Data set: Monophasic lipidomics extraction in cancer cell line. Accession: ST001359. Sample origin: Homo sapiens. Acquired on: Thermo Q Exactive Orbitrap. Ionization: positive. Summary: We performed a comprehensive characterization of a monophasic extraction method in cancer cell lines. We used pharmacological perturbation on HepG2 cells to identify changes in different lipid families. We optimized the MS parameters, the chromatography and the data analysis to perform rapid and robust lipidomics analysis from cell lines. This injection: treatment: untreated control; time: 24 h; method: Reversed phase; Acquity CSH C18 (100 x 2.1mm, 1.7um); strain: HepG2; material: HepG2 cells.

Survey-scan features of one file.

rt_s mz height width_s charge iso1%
838 873.4557 2.6e5 7 - -
839 872.8406 9.5e5 8 - -
839 806.7945 8.2e5 5 1 71
839 1077.9311 7.5e5 6 1 61
839 893.9021 4.3e5 5 - -
839 894.8987 4.1e5 4 - -
839 872.9081 3.1e5 8 - -
839 761.5912 2.0e5 6 - -
840 992.8630 5.8e6 5 1 67
840 953.7554 3.5e6 5 1 72
840 1018.8792 2.6e6 5 1 71
840 1006.8777 2.3e6 5 1 76
840 966.8465 1.9e6 5 1 67
840 901.7263 1.6e6 6 1 77
840 832.8124 1.6e6 5 1 54
840 943.7139 1.3e6 5 1 73
840 1032.8931 1.1e6 5 1 77
840 980.8646 1.1e6 6 1 56
840 919.9131 8.0e5 5 1 76
840 969.7278 7.8e5 5 1 80
840 1047.7012 5.0e5 5 1 73
840 933.9327 4.7e5 5 1 78
840 917.6970 3.6e5 5 - -
840 1073.7186 3.1e5 5 - -
841 1051.9113 1.1e6 6 1 73
841 1025.8963 4.7e5 6 1 57
841 990.8488 4.4e5 5 1 54
841 854.8057 2.1e5 8 - -
842 813.6946 3.3e6 5 1 55
842 975.8186 2.7e6 15 - -
842 852.7983 9.5e5 9 - -
842 829.6701 6.4e5 4 1 48
842 535.4722 6.1e5 5 1 41
842 589.5189 4.3e5 7 1 50
842 868.7942 2.5e5 3 1 78
842 933.6492 2.4e5 7 - -
842 732.5521 2.1e5 20 - -
842 537.4879 2.1e5 8 - -
843 855.6835 1.7e6 6 1 66
843 962.8161 1.6e6 7 1 79
